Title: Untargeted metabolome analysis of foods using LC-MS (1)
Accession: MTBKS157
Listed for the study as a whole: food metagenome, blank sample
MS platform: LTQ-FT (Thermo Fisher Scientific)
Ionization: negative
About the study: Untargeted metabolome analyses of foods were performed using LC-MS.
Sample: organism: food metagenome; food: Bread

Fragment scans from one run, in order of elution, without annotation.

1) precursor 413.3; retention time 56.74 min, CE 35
215.3 | 6
299.1 | 7
339.3 | 7
351.5 | 6
359.3 | 100
369.2 | 11
371.3 | 12
376.9 | 20
378.0 | 34
395.1 | 25

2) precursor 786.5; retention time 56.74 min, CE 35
281.3 | 4
283.3 | 7
416.7 | 3
417.4 | 7
418.3 | 4
419.2 | 13
420.4 | 4
437.3 | 4
699.5 | 100
700.4 | 69

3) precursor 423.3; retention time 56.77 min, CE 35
359.4 | 96
376.5 | 14
377.2 | 100

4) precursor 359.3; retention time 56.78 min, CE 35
209.1 | 100
211.2 | 7
221.1 | 85
227.2 | 4
243.2 | 5
245.2 | 30
341.3 | 4

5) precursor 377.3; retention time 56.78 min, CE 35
239.0 | 4
297.2 | 27
298.3 | 5
331.0 | 5
333.1 | 4
340.9 | 8
341.8 | 4
348.3 | 13
359.4 | 100
360.4 | 4

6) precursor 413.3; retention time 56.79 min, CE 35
241.3 | 5
283.1 | 5
351.4 | 4
356.5 | 5
359.4 | 100
367.3 | 3
370.3 | 8
377.0 | 18
394.6 | 6
395.3 | 7

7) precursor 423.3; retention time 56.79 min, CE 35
359.5 | 12
360.3 | 85
377.2 | 20
378.0 | 100

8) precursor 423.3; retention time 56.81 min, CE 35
359.3 | 95
377.0 | 100

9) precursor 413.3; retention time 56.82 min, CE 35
293.2 | 9
315.1 | 4
341.2 | 4
351.0 | 3
355.2 | 5
359.3 | 100
369.3 | 6
377.0 | 31
378.1 | 9
395.2 | 15

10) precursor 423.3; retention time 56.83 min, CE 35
359.6 | 15
360.4 | 100
377.2 | 23
378.0 | 100
406.3 | 4

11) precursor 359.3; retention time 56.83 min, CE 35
209.1 | 100
210.1 | 12
211.2 | 9
221.1 | 85
222.1 | 13
243.3 | 6
245.2 | 31
246.2 | 6

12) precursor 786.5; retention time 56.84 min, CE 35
281.3 | 3
283.3 | 4
417.3 | 10
419.3 | 13
437.4 | 4
699.5 | 100
770.9 | 4

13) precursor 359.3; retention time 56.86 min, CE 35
209.2 | 100
210.2 | 10
211.2 | 9
221.1 | 88
222.1 | 9
243.3 | 7
245.2 | 36
246.2 | 4

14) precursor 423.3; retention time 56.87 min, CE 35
359.1 | 7
360.3 | 100
377.3 | 26
378.1 | 97

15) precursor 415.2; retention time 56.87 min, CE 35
153.0 | 5
279.3 | 100
359.3 | 18
360.4 | 8
371.1 | 5
377.0 | 4
378.0 | 3
397.4 | 4

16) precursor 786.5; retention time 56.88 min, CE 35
281.3 | 3
283.4 | 5
417.3 | 7
419.3 | 13
699.5 | 100
771.0 | 10

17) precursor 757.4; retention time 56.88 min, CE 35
290.3 | 29
516.9 | 27
555.5 | 25
671.3 | 33
677.4 | 47
683.5 | 100
711.1 | 72
720.8 | 28
737.3 | 20
738.7 | 52

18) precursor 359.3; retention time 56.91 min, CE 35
209.1 | 100
210.2 | 16
211.2 | 9
221.1 | 90
222.2 | 15
227.2 | 3
243.1 | 8
244.5 | 4
245.2 | 31
246.2 | 9

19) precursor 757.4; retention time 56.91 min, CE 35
290.2 | 39
521.0 | 16
538.1 | 21
581.3 | 63
650.1 | 30
698.5 | 28
711.1 | 26
717.7 | 39
734.8 | 100
738.9 | 31

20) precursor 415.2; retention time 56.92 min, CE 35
153.0 | 9
279.3 | 100
359.3 | 22
360.4 | 13
376.9 | 17
397.3 | 4

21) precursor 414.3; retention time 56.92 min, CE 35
182.0 | 7
359.3 | 33
360.3 | 100
368.5 | 12
370.1 | 3
377.1 | 14
377.9 | 26
385.8 | 6
396.5 | 6

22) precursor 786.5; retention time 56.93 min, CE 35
281.3 | 3
283.3 | 5
415.2 | 3
417.4 | 9
419.3 | 19
437.4 | 4
699.4 | 100
771.1 | 15
777.2 | 5

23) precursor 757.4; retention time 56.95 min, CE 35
431.2 | 36
497.2 | 55
595.1 | 38
652.7 | 42
705.2 | 77
712.2 | 35
712.8 | 45
713.7 | 100
716.7 | 38
739.3 | 89

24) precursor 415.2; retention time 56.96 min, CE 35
152.9 | 7
279.3 | 100
359.3 | 32
360.4 | 12
371.0 | 4
377.0 | 7
378.1 | 6
397.2 | 8

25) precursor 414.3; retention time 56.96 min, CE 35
285.3 | 7
359.5 | 41
360.3 | 100
370.1 | 8
376.3 | 7
377.2 | 7
378.2 | 15
396.2 | 15

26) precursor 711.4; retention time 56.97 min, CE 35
295.3 | 7
313.3 | 97
415.3 | 100

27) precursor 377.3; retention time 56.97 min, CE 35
234.3 | 6
263.3 | 5
279.9 | 6
298.1 | 16
306.3 | 4
342.2 | 10
348.2 | 11
349.6 | 7
360.3 | 100
368.1 | 6

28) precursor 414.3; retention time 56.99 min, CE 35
359.2 | 52
360.4 | 100
367.8 | 10
370.2 | 15
376.3 | 11
377.5 | 33
378.3 | 21
395.4 | 7
396.5 | 27
399.0 | 7

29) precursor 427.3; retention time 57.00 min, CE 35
243.2 | 6
363.3 | 41
380.7 | 8
381.3 | 100

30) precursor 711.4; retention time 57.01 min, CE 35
295.3 | 5
313.4 | 99
415.3 | 100

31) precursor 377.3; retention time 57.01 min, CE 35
188.0 | 19
233.9 | 28
288.2 | 13
291.3 | 21
298.3 | 17
306.3 | 24
349.3 | 31
359.5 | 69
360.4 | 100
361.0 | 14

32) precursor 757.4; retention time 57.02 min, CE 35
253.4 | 52
379.3 | 60
380.3 | 24
473.2 | 16
496.1 | 39
519.4 | 33
670.2 | 24
671.6 | 97
698.4 | 32
740.4 | 100

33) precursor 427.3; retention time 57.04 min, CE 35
243.2 | 5
363.4 | 34
381.3 | 100

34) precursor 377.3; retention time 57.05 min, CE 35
282.6 | 5
306.3 | 9
315.2 | 5
332.2 | 12
334.3 | 14
342.3 | 10
346.6 | 4
348.2 | 6
360.2 | 100
361.2 | 10

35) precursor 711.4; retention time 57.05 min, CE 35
313.3 | 88
415.2 | 100

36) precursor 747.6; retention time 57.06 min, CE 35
313.4 | 13
415.3 | 11
687.6 | 100
711.4 | 28

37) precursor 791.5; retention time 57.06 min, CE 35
413.3 | 15
422.2 | 12
509.1 | 19
637.4 | 15
687.6 | 100
701.5 | 9
703.2 | 9
745.7 | 13
767.1 | 13
773.6 | 30

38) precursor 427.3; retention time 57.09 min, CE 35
243.3 | 7
363.4 | 35
381.3 | 100
392.2 | 4

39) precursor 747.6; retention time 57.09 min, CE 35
313.3 | 6
415.2 | 9
687.6 | 100
711.4 | 13

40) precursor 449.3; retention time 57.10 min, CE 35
311.3 | 10
329.2 | 7
403.1 | 100
414.2 | 3

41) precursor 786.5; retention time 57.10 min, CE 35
279.3 | 4
283.4 | 6
415.4 | 3
417.4 | 5
418.3 | 4
419.3 | 14
420.3 | 5
437.4 | 4
699.4 | 100
700.5 | 63

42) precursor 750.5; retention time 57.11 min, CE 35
690.5 | 100

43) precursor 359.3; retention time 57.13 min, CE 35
209.1 | 100
211.2 | 7
221.1 | 83
243.3 | 5
245.3 | 38
341.4 | 3

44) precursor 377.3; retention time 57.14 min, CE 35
161.0 | 6
297.2 | 22
298.2 | 4
305.2 | 10
331.0 | 7
334.1 | 3
339.1 | 3
341.4 | 9
342.1 | 3
359.3 | 100

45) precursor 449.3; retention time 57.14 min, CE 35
311.3 | 16
329.4 | 10
403.2 | 100

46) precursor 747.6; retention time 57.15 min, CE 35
313.3 | 3
687.7 | 100
711.3 | 5

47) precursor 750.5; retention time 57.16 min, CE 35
690.4 | 100

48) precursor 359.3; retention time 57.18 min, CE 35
209.1 | 100
211.2 | 7
221.2 | 86
227.1 | 3
243.3 | 7
245.3 | 30
341.3 | 3

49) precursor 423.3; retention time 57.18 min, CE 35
359.3 | 100
376.5 | 12
377.1 | 93

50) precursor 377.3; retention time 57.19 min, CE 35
225.0 | 5
264.2 | 6
287.1 | 9
297.1 | 12
298.3 | 7
304.3 | 6
305.2 | 12
333.0 | 12
341.3 | 21
359.2 | 100

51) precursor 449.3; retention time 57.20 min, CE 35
311.4 | 14
329.2 | 9
403.1 | 100
414.2 | 4
431.2 | 3

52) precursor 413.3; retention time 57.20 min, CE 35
266.9 | 11
327.3 | 11
359.2 | 73
367.1 | 12
368.9 | 33
377.0 | 100
378.1 | 71
385.4 | 20
394.3 | 13
395.3 | 44

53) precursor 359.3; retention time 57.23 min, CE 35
209.1 | 100
211.2 | 6
221.1 | 88
243.2 | 7
245.2 | 34
341.2 | 6

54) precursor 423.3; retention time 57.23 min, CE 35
359.3 | 94
376.6 | 16
377.2 | 100
386.0 | 4
388.1 | 5

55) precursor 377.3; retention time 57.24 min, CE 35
161.1 | 8
245.3 | 5
297.0 | 9
304.9 | 8
331.2 | 9
332.9 | 10
339.3 | 7
341.1 | 14
342.1 | 10
359.3 | 100

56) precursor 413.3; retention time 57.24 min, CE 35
355.1 | 18
359.2 | 85
367.3 | 32
375.3 | 19
376.1 | 15
377.2 | 68
378.1 | 100
384.0 | 14
395.0 | 37
398.2 | 19

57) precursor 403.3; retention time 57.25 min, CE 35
293.3 | 4
311.3 | 100
313.3 | 3
329.4 | 85
357.2 | 5
359.3 | 7
364.9 | 5
367.1 | 9
385.3 | 16

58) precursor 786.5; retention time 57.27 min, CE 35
279.3 | 3
281.3 | 4
283.3 | 5
417.2 | 7
419.3 | 14
699.4 | 100

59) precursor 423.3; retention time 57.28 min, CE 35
359.3 | 61
377.1 | 100
387.4 | 5
388.2 | 6

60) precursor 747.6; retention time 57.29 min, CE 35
688.1 | 25
688.7 | 100

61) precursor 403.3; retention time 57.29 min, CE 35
211.2 | 4
274.7 | 3
297.3 | 4
311.3 | 91
329.4 | 100
357.3 | 19
367.1 | 12
385.3 | 23
387.2 | 4

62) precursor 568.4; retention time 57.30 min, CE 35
508.4 | 100
509.2 | 3

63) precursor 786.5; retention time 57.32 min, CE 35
281.3 | 4
283.4 | 5
417.3 | 8
419.4 | 14
437.3 | 3
699.5 | 100

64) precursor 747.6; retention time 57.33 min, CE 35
687.8 | 13
688.6 | 100

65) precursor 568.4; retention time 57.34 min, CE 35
508.5 | 100

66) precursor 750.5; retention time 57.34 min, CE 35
690.3 | 16
690.9 | 4
691.6 | 100
705.0 | 5

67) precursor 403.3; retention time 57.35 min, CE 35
311.2 | 100
329.4 | 77
339.3 | 7
357.3 | 55
359.2 | 13
365.1 | 7
366.1 | 8
367.3 | 18
373.3 | 8
385.3 | 32

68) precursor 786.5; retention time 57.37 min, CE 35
283.3 | 5
415.3 | 4
417.4 | 7
419.3 | 11
437.3 | 4
699.4 | 100

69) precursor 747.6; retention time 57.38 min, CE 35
688.5 | 100

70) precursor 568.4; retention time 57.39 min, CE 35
508.4 | 100
532.2 | 6

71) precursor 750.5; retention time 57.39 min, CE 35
678.4 | 5
690.4 | 15
691.5 | 100

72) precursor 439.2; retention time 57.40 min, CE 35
241.3 | 28
322.1 | 36
371.2 | 39
381.0 | 37
393.3 | 57
397.3 | 31
401.1 | 49
403.2 | 89
412.2 | 27
421.1 | 100

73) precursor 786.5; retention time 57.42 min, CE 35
279.3 | 4
281.3 | 6
283.3 | 8
417.3 | 6
418.2 | 4
419.2 | 17
420.4 | 5
437.3 | 3
699.4 | 100
700.5 | 97

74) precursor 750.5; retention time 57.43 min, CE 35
648.7 | 4
690.8 | 17
691.6 | 100

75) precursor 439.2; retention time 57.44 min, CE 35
214.2 | 39
262.9 | 23
311.5 | 29
314.0 | 25
393.1 | 100
395.2 | 64
401.4 | 46
403.0 | 73
407.3 | 23
421.2 | 93

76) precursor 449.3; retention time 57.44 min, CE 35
311.3 | 10
312.4 | 42
329.4 | 3
330.4 | 11
403.2 | 34
404.2 | 100
412.1 | 7
414.2 | 18
415.4 | 5

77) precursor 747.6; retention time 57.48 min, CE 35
687.6 | 100

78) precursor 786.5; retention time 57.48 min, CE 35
279.3 | 4
281.4 | 5
283.4 | 8
415.2 | 4
417.2 | 7
418.5 | 3
419.3 | 13
437.3 | 4
699.4 | 100
700.4 | 64

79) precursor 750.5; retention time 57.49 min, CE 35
255.2 | 4
689.8 | 11
690.4 | 100

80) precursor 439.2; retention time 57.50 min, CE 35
241.2 | 36
311.3 | 25
329.4 | 34
375.4 | 27
392.9 | 61
395.3 | 40
401.2 | 62
402.0 | 44
403.2 | 100
420.9 | 47

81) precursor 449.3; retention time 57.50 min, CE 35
311.4 | 15
312.4 | 31
329.4 | 5
330.3 | 11
403.3 | 77
404.3 | 100
414.2 | 18
433.1 | 3

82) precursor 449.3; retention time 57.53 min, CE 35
311.3 | 24
329.4 | 10
403.1 | 100

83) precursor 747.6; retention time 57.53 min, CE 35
687.7 | 100

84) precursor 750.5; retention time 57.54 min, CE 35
689.9 | 18
690.5 | 100

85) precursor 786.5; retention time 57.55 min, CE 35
281.3 | 4
283.4 | 7
417.3 | 9
419.3 | 14
420.4 | 5
699.5 | 100
700.4 | 53

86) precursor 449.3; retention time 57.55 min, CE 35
311.2 | 14
312.2 | 25
329.4 | 9
330.4 | 10
403.2 | 62
404.1 | 100
412.1 | 5
414.1 | 14

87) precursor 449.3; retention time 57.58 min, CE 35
311.3 | 19
329.3 | 11
403.2 | 100

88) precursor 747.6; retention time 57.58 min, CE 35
687.7 | 100

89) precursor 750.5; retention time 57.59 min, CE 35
690.4 | 100

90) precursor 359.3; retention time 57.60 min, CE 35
209.2 | 100
211.2 | 12
221.2 | 91
227.3 | 6
243.2 | 7
245.2 | 42
323.1 | 4
341.2 | 17

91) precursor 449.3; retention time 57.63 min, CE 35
311.3 | 16
329.4 | 9
403.1 | 100

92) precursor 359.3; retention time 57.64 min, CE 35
209.1 | 100
211.2 | 10
221.1 | 90
227.2 | 3
243.2 | 8
245.2 | 30
341.3 | 17

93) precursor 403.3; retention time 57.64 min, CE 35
311.4 | 17
312.4 | 100
329.5 | 20
330.4 | 86
358.0 | 3
368.3 | 14
369.1 | 3
386.4 | 3

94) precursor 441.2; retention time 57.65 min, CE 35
311.1 | 19
313.4 | 13
329.2 | 16
381.3 | 17
403.2 | 19
404.1 | 15
405.3 | 38
406.2 | 100
423.2 | 62
424.2 | 15

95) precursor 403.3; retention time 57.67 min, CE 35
311.3 | 87
329.3 | 100

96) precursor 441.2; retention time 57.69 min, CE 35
329.3 | 40
345.1 | 26
395.3 | 70
397.4 | 27
403.1 | 47
404.0 | 39
405.5 | 64
406.3 | 100
413.8 | 33
423.4 | 59

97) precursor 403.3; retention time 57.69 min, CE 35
311.3 | 12
312.3 | 74
318.1 | 3
329.2 | 13
330.4 | 100
368.0 | 9

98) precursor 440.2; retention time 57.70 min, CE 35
311.4 | 29
312.3 | 25
329.5 | 24
330.2 | 40
393.8 | 22
402.3 | 14
403.0 | 78
404.3 | 100
422.0 | 17
423.0 | 18

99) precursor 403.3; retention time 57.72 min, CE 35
311.2 | 98
329.4 | 100

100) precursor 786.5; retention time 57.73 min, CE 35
281.4 | 5
283.3 | 3
417.3 | 6
419.4 | 13
437.3 | 4
699.5 | 100
